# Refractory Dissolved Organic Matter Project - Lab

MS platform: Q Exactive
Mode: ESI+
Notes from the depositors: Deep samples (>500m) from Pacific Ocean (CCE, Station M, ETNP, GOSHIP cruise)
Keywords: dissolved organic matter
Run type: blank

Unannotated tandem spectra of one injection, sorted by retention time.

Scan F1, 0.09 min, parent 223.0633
m/z (Th): 58.0843; 87.9663; 89.0365; 110.1389; 110.8484; 137.0965; 163.1115; 207.0324; 215.9842; 223.0625
RA: 7; 6; 6; 7; 6; 7; 6; 11; 6; 100

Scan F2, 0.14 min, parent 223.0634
m/z (Th): 156.9932; 164.8733; 196.0285; 198.2146; 207.0314; 223.0628
RA: 5; 5; 6; 5; 11; 100

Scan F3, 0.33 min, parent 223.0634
m/z (Th): 54.0109; 68.0851; 77.9745; 84.0678; 92.8720; 125.0951; 164.9777; 167.8662; 195.1156; 204.8814; 205.0863; 207.0312; 223.0621
RA: 7; 6; 7; 6; 6; 6; 7; 7; 7; 7; 9; 8; 100

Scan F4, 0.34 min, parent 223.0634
m/z (Th): 51.0331; 62.0604; 78.0691; 115.9598; 132.1292; 141.1067; 150.0192; 163.0745; 172.1152; 185.0305; 205.1217; 207.0325; 223.0624
RA: 6; 5; 6; 6; 6; 6; 5; 9; 6; 6; 9; 9; 100

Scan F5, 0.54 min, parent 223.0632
m/z (Th): 59.9011; 61.9992; 68.9742; 76.0387; 126.1681; 153.0886; 161.8141; 196.0275; 223.0627
RA: 4; 5; 5; 6; 6; 5; 6; 6; 100

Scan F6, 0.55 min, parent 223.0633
m/z (Th): 52.0245; 81.0962; 104.9985; 108.0667; 125.9962; 141.9003; 141.9822; 147.0143; 165.1272; 177.0906; 217.8994; 220.8240; 223.0596
RA: 23; 25; 25; 27; 28; 26; 28; 28; 27; 42; 27; 29; 100

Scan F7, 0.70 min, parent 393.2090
m/z (Th): 62.9434; 101.0961; 173.8090; 208.1728; 213.2705; 251.0894; 257.2585; 261.1263; 287.0552; 318.7742; 318.9477; 329.0294; 329.0677; 329.9524; 375.0707; 375.1145; 375.1881; 375.4523; 393.2092
RA: 1; 1; 1; 1; 1; 1; 1; 1; 1; 1; 1; 1; 2; 1; 2; 2; 1; 1; 100

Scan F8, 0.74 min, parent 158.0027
m/z (Th): 97.0071; 106.9915; 125.0021; 130.0076; 143.0126; 148.0180; 158.0023
RA: 18; 18; 100; 3; 2; 5; 8

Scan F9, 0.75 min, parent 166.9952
m/z (Th): 61.0106; 107.0848; 121.0637; 125.0587; 138.0329; 138.9994; 139.0746; 141.0157; 143.9999; 149.0586; 149.0948; 152.9064; 154.9061; 157.0105; 166.9949
RA: 3; 2; 3; 3; 2; 4; 4; 11; 4; 3; 3; 6; 2; 100; 47

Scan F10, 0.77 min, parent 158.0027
m/z (Th): 97.0072; 106.9916; 125.0022; 130.0077; 143.0128; 148.0183; 158.0025
RA: 20; 18; 100; 3; 2; 6; 9

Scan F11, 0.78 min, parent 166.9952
m/z (Th): 61.0104; 107.0849; 121.0635; 121.1001; 125.0584; 125.0701; 125.0948; 139.0001; 139.0741; 141.0156; 144.0012; 149.0586; 149.0949; 152.9055; 157.0105; 166.9950
RA: 3; 3; 2; 2; 2; 2; 2; 5; 2; 11; 6; 3; 4; 3; 100; 48

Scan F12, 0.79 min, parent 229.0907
m/z (Th): 105.0333; 145.0377; 151.0384; 154.9000; 162.9626; 163.0481; 186.0634; 205.0949; 210.0721; 218.9555; 229.0875
RA: 3; 3; 7; 3; 2; 100; 3; 2; 4; 2; 60

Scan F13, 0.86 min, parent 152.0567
m/z (Th): 100.8843; 107.9597; 110.0599; 124.0750; 124.1118; 128.9866; 129.0202; 134.0594; 137.9935; 152.0605
RA: 2; 6; 6; 6; 4; 4; 4; 3; 6; 100

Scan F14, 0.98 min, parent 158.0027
m/z (Th): 97.0071; 106.9915; 125.0021; 130.0075; 143.0126; 148.0181; 158.0023
RA: 19; 19; 100; 3; 2; 5; 8

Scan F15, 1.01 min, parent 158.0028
m/z (Th): 97.0072; 106.9916; 125.0022; 130.0076; 143.0128; 148.0183; 158.0026
RA: 19; 19; 100; 3; 3; 5; 9

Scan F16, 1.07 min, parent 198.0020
m/z (Th): 60.0423; 107.9020; 124.0464; 130.1579; 175.0187
RA: 50; 48; 51; 61; 100

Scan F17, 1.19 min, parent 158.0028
m/z (Th): 97.0071; 106.9915; 125.0021; 130.0076; 143.0126; 148.0182; 158.0024
RA: 20; 18; 100; 3; 2; 5; 9

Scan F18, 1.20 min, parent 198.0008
m/z (Th): 128.0997; 153.8534; 185.2030
RA: 91; 100; 83

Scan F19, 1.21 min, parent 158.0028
m/z (Th): 97.0072; 106.9916; 125.0022; 130.0076; 143.0128; 148.0182; 158.0025
RA: 20; 18; 100; 3; 2; 5; 9

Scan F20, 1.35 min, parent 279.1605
m/z (Th): 69.0495; 74.0720; 75.0248; 83.0116; 89.0997; 114.1168; 149.0229; 150.9603; 156.0113; 164.2142; 167.1301; 178.7853; 178.8269; 187.0744; 191.0334; 191.0706; 204.0436; 205.0868; 219.2770; 233.0804; 261.0759; 279.1585
RA: 12; 14; 13; 12; 12; 12; 100; 12; 16; 13; 12; 13; 15; 15; 25; 22; 25; 24; 15; 32; 27; 33

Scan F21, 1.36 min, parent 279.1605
m/z (Th): 61.0881; 81.0527; 85.1024; 94.0997; 144.8543; 149.0231; 161.0603; 191.0690; 204.0433; 205.2285; 215.0699; 218.1230; 219.0992; 233.0801; 251.0716; 261.0761; 279.1585
RA: 14; 19; 11; 13; 12; 100; 20; 13; 27; 13; 15; 11; 13; 24; 14; 33; 37

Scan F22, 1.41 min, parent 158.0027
m/z (Th): 97.0070; 106.9914; 125.0020; 130.0073; 143.0125; 148.0180; 158.0023
RA: 20; 18; 100; 3; 2; 4; 8

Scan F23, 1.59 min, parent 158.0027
m/z (Th): 97.0072; 106.9916; 125.0022; 130.0076; 143.0130; 148.0183; 158.0025
RA: 19; 19; 100; 3; 2; 4; 9

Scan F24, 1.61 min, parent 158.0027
m/z (Th): 97.0071; 106.9915; 125.0021; 130.0076; 143.0126; 148.0179; 158.0023
RA: 19; 16; 100; 3; 2; 4; 8

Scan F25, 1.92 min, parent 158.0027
m/z (Th): 97.0071; 106.9915; 125.0021; 130.0075; 143.0127; 148.0181; 158.0024
RA: 19; 18; 100; 3; 2; 6; 8

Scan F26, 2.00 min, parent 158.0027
m/z (Th): 97.0070; 106.9914; 125.0020; 130.0075; 143.0126; 148.0179; 158.0023
RA: 19; 18; 100; 3; 3; 6; 9

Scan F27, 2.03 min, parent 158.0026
m/z (Th): 97.0071; 106.9914; 125.0020; 130.0075; 143.0126; 148.0180; 158.0023
RA: 18; 18; 100; 3; 3; 5; 8

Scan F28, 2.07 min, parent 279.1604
m/z (Th): 149.0232; 163.0755; 175.0737; 187.0750; 191.0696; 201.0545; 204.0433; 205.0495; 205.0852; 215.0699; 215.1055; 219.0649; 233.0437; 233.0800; 251.0332; 251.0698; 251.0904; 257.2517; 261.0396; 261.0760; 261.1126; 279.1611
RA: 73; 25; 30; 36; 25; 27; 32; 34; 42; 39; 28; 34; 42; 100; 27; 24; 34; 20; 49; 55; 33; 44

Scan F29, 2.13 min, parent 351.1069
m/z (Th): 72.9236; 193.0864; 217.0866; 231.0660; 243.0647; 259.0600; 273.0393; 273.0764; 280.7017; 287.0558; 287.0935; 291.0501; 291.0892; 305.0677; 305.1044; 315.0511; 315.0889; 319.0871; 323.0546; 333.0625; 333.1016; 351.1087
RA: 6; 7; 13; 10; 10; 15; 11; 15; 7; 21; 17; 9; 10; 18; 17; 15; 10; 10; 9; 17; 31; 100

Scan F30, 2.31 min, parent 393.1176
m/z (Th): 259.0613; 269.0428; 273.0372; 283.0955; 287.0543; 297.0755; 301.0710; 311.0542; 315.0488; 317.0624; 329.0652; 329.1050; 333.0598; 333.1034; 347.0766; 347.1147; 357.0616; 357.1006; 361.0974; 375.0695; 375.1118; 393.1153
RA: 13; 11; 13; 11; 13; 14; 17; 14; 20; 9; 24; 14; 14; 8; 21; 9; 12; 12; 9; 33; 27; 100

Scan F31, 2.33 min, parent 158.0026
m/z (Th): 97.0070; 106.9913; 125.0019; 130.0073; 143.0122; 148.0179; 158.0022
RA: 19; 18; 100; 4; 3; 5; 8

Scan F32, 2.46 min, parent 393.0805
m/z (Th): 144.1799; 217.0505; 283.0626; 285.0761; 287.0558; 301.0729; 301.1067; 315.0515; 329.0317; 329.0674; 329.1052; 331.0807; 333.0643; 333.1003; 343.0468; 347.0773; 347.1170; 357.0623; 361.1010; 375.0739; 375.1186; 393.0771
RA: 9; 10; 11; 11; 18; 16; 9; 16; 9; 16; 11; 9; 14; 16; 8; 20; 17; 13; 13; 28; 37; 100

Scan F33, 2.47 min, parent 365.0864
m/z (Th): 231.0655; 245.0436; 259.0603; 259.0976; 273.0762; 287.0559; 291.0892; 301.0358; 301.0717; 305.0673; 319.0815; 319.1240; 329.0323; 329.0685; 329.1073; 333.0643; 333.1094; 347.0396; 347.0796; 347.1238; 347.1670; 365.0857
RA: 10; 7; 9; 6; 10; 9; 7; 7; 16; 9; 15; 9; 6; 9; 7; 8; 9; 7; 23; 55; 7; 100

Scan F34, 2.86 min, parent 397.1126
m/z (Th): 217.0497; 229.0493; 231.0651; 245.0813; 259.0612; 273.0775; 275.0926; 291.0516; 291.0884; 301.0728; 305.0686; 315.0864; 319.0787; 323.0583; 333.0974; 337.0936; 347.0791; 351.1109; 365.0924; 379.0595; 379.1060; 397.1111
RA: 11; 10; 12; 17; 16; 11; 12; 11; 18; 10; 11; 14; 24; 10; 19; 22; 11; 17; 20; 11; 32; 100

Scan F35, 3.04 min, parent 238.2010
m/z (Th): 63.9382; 81.0134; 113.0135; 135.8982; 137.9742; 150.0893; 164.0689; 178.0847; 179.0681; 192.1013; 196.0943; 206.0801; 213.9761; 220.0607; 220.0958; 220.1336; 229.1415; 235.0549
RA: 18; 19; 28; 18; 18; 21; 20; 49; 18; 50; 22; 81; 17; 37; 66; 100; 18; 21

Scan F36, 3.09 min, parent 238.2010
m/z (Th): 61.9272; 79.9974; 98.0861; 102.0122; 108.1211; 132.1539; 155.0990; 164.0702; 178.0862; 192.0654; 192.1016; 193.1007; 196.0961; 204.8913; 206.0805; 213.9044; 220.0620; 220.0949; 220.1329; 235.0542
RA: 19; 21; 19; 31; 19; 21; 21; 21; 46; 62; 53; 25; 40; 22; 100; 24; 50; 88; 62; 49

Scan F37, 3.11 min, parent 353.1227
m/z (Th): 229.0852; 247.0592; 247.0967; 261.0743; 261.1115; 271.0967; 273.1127; 275.0555; 275.0889; 279.0879; 289.0716; 289.1063; 293.0648; 293.1041; 307.0825; 307.1197; 317.1043; 321.1074; 325.0356; 335.0777; 335.1159; 353.1238
RA: 10; 10; 9; 11; 8; 7; 7; 9; 11; 7; 7; 17; 15; 12; 15; 12; 9; 8; 8; 15; 28; 100

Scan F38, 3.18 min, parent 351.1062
m/z (Th): 217.0856; 245.0797; 245.1177; 259.0957; 263.0920; 264.0869; 273.0378; 273.0736; 277.1088; 287.0921; 287.1270; 291.0880; 305.0692; 305.1045; 305.1410; 315.0884; 319.0862; 319.1248; 333.0614; 333.1007; 333.1385; 351.1075
RA: 6; 8; 5; 8; 6; 5; 6; 7; 5; 8; 7; 11; 6; 15; 5; 8; 8; 7; 7; 18; 8; 100

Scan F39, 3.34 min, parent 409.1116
m/z (Th): 275.0908; 285.0763; 299.0931; 303.0871; 303.1232; 313.1073; 317.0660; 317.1046; 331.0458; 331.0833; 331.1198; 345.0979; 345.1347; 349.0888; 363.1071; 363.1458; 365.1230; 377.0909; 377.1354; 391.1006; 391.1442; 409.1113
RA: 8; 10; 9; 13; 8; 8; 11; 10; 13; 19; 8; 14; 13; 15; 16; 8; 8; 10; 14; 19; 17; 100

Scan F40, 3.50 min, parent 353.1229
m/z (Th): 219.0654; 219.1017; 229.0863; 233.0811; 243.1011; 247.0609; 247.0950; 257.0793; 261.0765; 261.1120; 275.0533; 275.0895; 289.1087; 293.0670; 293.1046; 303.0875; 307.1194; 317.1047; 321.1028; 325.0737; 335.1149; 353.1234
RA: 5; 7; 6; 6; 7; 5; 12; 8; 6; 8; 7; 15; 15; 6; 10; 6; 14; 8; 8; 6; 22; 100

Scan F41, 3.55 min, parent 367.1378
m/z (Th): 243.0656; 247.0604; 261.0735; 261.1110; 271.0611; 271.0948; 275.0941; 289.0714; 289.1048; 303.0887; 303.1241; 307.0829; 307.1202; 317.1021; 321.0984; 321.1356; 331.1194; 335.0733; 335.1210; 349.0929; 349.1308; 367.1396
RA: 9; 7; 16; 11; 8; 10; 10; 17; 13; 11; 17; 16; 13; 9; 16; 17; 14; 13; 14; 17; 23; 100

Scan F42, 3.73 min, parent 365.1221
m/z (Th): 245.0787; 259.0595; 259.0966; 273.0739; 273.1106; 287.0566; 287.0938; 287.1293; 301.1090; 301.1449; 305.0676; 305.1048; 315.0938; 319.0842; 319.1197; 329.1010; 329.1397; 333.1073; 347.0777; 347.1180; 347.1556; 365.1238
RA: 5; 5; 8; 6; 6; 6; 11; 5; 10; 5; 6; 10; 6; 6; 13; 5; 4; 13; 6; 20; 6; 100

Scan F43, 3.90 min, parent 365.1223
m/z (Th): 259.0949; 273.0731; 273.1104; 277.1076; 287.0562; 287.0891; 301.1077; 301.1438; 303.1230; 305.0667; 305.1034; 315.0920; 319.1186; 319.1557; 329.1037; 329.1393; 333.1026; 337.0353; 347.0765; 347.1163; 347.1533; 365.1227
RA: 8; 5; 6; 5; 7; 8; 10; 6; 5; 6; 12; 5; 13; 5; 7; 5; 9; 5; 5; 16; 7; 100

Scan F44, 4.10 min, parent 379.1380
m/z (Th): 259.0582; 259.0951; 273.0738; 273.1117; 287.0547; 287.0899; 287.1239; 301.0734; 301.1092; 315.0880; 315.1245; 319.0841; 319.1217; 333.0977; 333.1355; 333.1717; 347.0783; 347.1114; 361.0923; 361.1307; 361.1674; 379.1400
RA: 10; 10; 11; 15; 9; 10; 11; 14; 19; 10; 17; 14; 13; 12; 23; 10; 12; 13; 10; 31; 12; 100

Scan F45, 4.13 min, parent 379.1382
m/z (Th): 259.0962; 264.0854; 273.0746; 273.1109; 287.0922; 287.1288; 301.0736; 301.1094; 315.1242; 315.1605; 319.0828; 319.1192; 333.0988; 333.1357; 333.1720; 343.1196; 347.0812; 347.1142; 361.0919; 361.1310; 361.1662; 379.1401
RA: 10; 10; 11; 11; 9; 13; 13; 15; 20; 11; 13; 19; 11; 24; 11; 12; 11; 12; 14; 27; 12; 100

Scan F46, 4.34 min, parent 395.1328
m/z (Th): 257.0802; 271.0953; 271.1326; 275.0907; 285.0759; 289.1082; 303.0885; 303.1254; 313.1455; 317.1046; 317.1403; 331.1194; 331.1555; 335.1156; 335.1531; 349.1304; 359.1508; 363.1111; 377.1250; 377.1626; 383.9987; 395.1346
RA: 8; 6; 6; 6; 6; 10; 6; 6; 6; 11; 7; 7; 8; 11; 6; 12; 8; 12; 20; 10; 12; 100

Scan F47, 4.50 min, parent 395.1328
m/z (Th): 257.1152; 271.0948; 275.0906; 285.1120; 289.1064; 299.0903; 299.1265; 303.0861; 303.1221; 313.1425; 317.1024; 317.1386; 331.1173; 331.1536; 335.1122; 349.1279; 349.1649; 363.1052; 377.1245; 377.1581; 383.9998; 395.1286
RA: 7; 8; 9; 7; 10; 8; 7; 7; 8; 8; 11; 9; 9; 12; 11; 10; 11; 12; 14; 14; 8; 100

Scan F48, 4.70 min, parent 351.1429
m/z (Th): 217.0855; 227.1052; 231.1016; 245.0796; 245.1165; 259.0959; 259.1326; 263.1256; 273.0739; 273.1112; 277.1063; 287.1291; 291.0878; 291.1243; 301.1087; 305.1400; 315.1242; 319.1205; 333.0985; 333.1356; 333.1717; 351.1446
RA: 5; 5; 7; 5; 9; 6; 7; 5; 7; 15; 6; 11; 8; 17; 6; 17; 6; 10; 6; 19; 5; 100

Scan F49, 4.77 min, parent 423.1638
m/z (Th): 299.0916; 299.1277; 303.0864; 303.1237; 313.1072; 317.1393; 327.0863; 327.1237; 331.0877; 331.1161; 345.0972; 345.1324; 359.1474; 363.1467; 373.0933; 373.1304; 377.1582; 387.1441; 391.0977; 391.1423; 405.1562; 423.1685
RA: 9; 13; 9; 9; 10; 9; 9; 14; 11; 11; 11; 14; 15; 12; 9; 10; 12; 10; 11; 12; 22; 100

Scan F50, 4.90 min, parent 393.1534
m/z (Th): 255.1012; 269.1172; 287.0922; 287.1265; 297.1127; 301.1085; 301.1441; 315.0871; 315.1245; 319.1162; 329.1393; 333.0990; 333.1360; 343.1200; 347.1508; 357.1349; 357.1714; 361.1309; 375.1454; 375.1833; 383.9969; 393.1552
RA: 6; 6; 6; 8; 7; 7; 7; 8; 12; 6; 14; 7; 12; 6; 15; 7; 5; 10; 20; 7; 7; 100

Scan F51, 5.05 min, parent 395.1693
m/z (Th): 257.0796; 271.0937; 275.0900; 275.1243; 289.1088; 299.0936; 299.1286; 303.1227; 317.1033; 317.1398; 331.1554; 335.1226; 335.1460; 345.1344; 349.1674; 359.1509; 363.1112; 363.1407; 377.1215; 377.1615; 383.9993; 395.1733
RA: 13; 10; 11; 10; 10; 10; 23; 10; 17; 27; 17; 16; 17; 10; 20; 14; 14; 16; 17; 22; 18; 100

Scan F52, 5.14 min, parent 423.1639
m/z (Th): 285.0744; 299.0908; 299.1270; 303.1215; 313.1060; 313.1426; 317.1367; 327.1215; 327.1582; 331.0813; 331.1181; 345.0964; 345.1323; 359.1474; 363.1437; 373.1293; 377.1627; 391.0978; 391.1373; 405.1525; 407.9969; 423.1659
RA: 9; 9; 11; 8; 12; 9; 8; 10; 10; 8; 8; 7; 19; 10; 17; 13; 18; 10; 11; 19; 8; 100

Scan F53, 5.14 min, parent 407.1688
m/z (Th): 287.0910; 287.1260; 301.1087; 301.1445; 311.0931; 311.1299; 315.1250; 315.1613; 329.1032; 329.1407; 333.1295; 343.1557; 347.1139; 347.1510; 361.1667; 363.1405; 371.1505; 375.1081; 375.1424; 389.1228; 389.1617; 407.1719
RA: 7; 7; 14; 10; 8; 9; 9; 7; 9; 17; 7; 14; 12; 12; 18; 7; 10; 11; 11; 7; 23; 100

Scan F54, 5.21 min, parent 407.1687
m/z (Th): 269.1154; 283.1334; 287.1271; 301.1089; 301.1449; 311.1295; 315.1245; 315.1616; 329.1038; 329.1392; 343.1550; 347.1138; 347.1516; 357.1325; 361.1292; 361.1662; 371.1466; 375.1081; 375.1470; 389.1613; 389.1977; 407.1717
RA: 7; 8; 8; 10; 10; 8; 7; 8; 12; 15; 12; 9; 13; 9; 6; 15; 9; 8; 12; 20; 7; 100

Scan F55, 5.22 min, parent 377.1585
m/z (Th): 271.0963; 271.1331; 285.1114; 285.1472; 289.1443; 299.0929; 299.1286; 303.1237; 313.1083; 313.1445; 317.0670; 317.1039; 317.1397; 331.1193; 331.1553; 341.1397; 345.0982; 345.1358; 359.1134; 359.1508; 359.1871; 377.1602
RA: 5; 6; 7; 5; 4; 7; 10; 5; 5; 9; 4; 8; 11; 6; 15; 7; 6; 9; 8; 17; 6; 100

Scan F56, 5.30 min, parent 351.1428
m/z (Th): 227.1062; 231.1011; 245.1167; 255.1010; 259.0954; 259.1321; 263.1267; 273.0762; 273.1116; 273.1490; 277.1070; 287.1290; 287.1646; 291.0887; 291.1238; 305.1398; 305.1766; 315.1600; 319.1187; 333.1346; 333.1711; 351.1441
RA: 6; 7; 9; 5; 6; 5; 4; 4; 11; 5; 6; 12; 6; 4; 16; 15; 5; 5; 9; 14; 10; 100

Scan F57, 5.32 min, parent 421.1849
m/z (Th): 297.1154; 297.1426; 315.1241; 315.1599; 325.1073; 325.1447; 329.1029; 329.1393; 343.1176; 343.1548; 357.1699; 361.1303; 361.1612; 371.1516; 375.1442; 375.1808; 377.1596; 385.1637; 389.1189; 389.1620; 403.1383; 403.1767
RA: 51; 47; 43; 35; 42; 49; 38; 56; 52; 43; 52; 54; 55; 35; 59; 59; 37; 39; 48; 43; 61; 100

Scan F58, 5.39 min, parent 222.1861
m/z (Th): 177.1270; 222.1846
RA: 100; 49

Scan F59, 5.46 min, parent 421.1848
m/z (Th): 297.1485; 301.1083; 301.1430; 315.1225; 315.1604; 325.1081; 325.1443; 329.1382; 343.1181; 343.1548; 357.1705; 361.1295; 361.1618; 371.1497; 375.1440; 375.1821; 377.1582; 385.1645; 389.1196; 389.1643; 403.1332; 403.1761
RA: 48; 40; 46; 49; 58; 45; 62; 44; 58; 100; 72; 71; 71; 50; 57; 71; 37; 61; 74; 67; 57; 73

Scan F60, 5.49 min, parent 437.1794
m/z (Th): 151.0744; 285.1113; 299.0907; 313.1434; 323.1276; 327.0873; 327.1218; 331.1538; 341.1382; 345.0984; 345.1329; 359.1134; 359.1492; 373.1644; 377.1596; 387.1441; 391.1778; 393.1512; 405.1169; 405.1591; 419.1730; 431.9998
RA: 36; 39; 34; 59; 33; 33; 41; 53; 50; 36; 44; 44; 100; 44; 46; 56; 55; 33; 53; 59; 63; 46
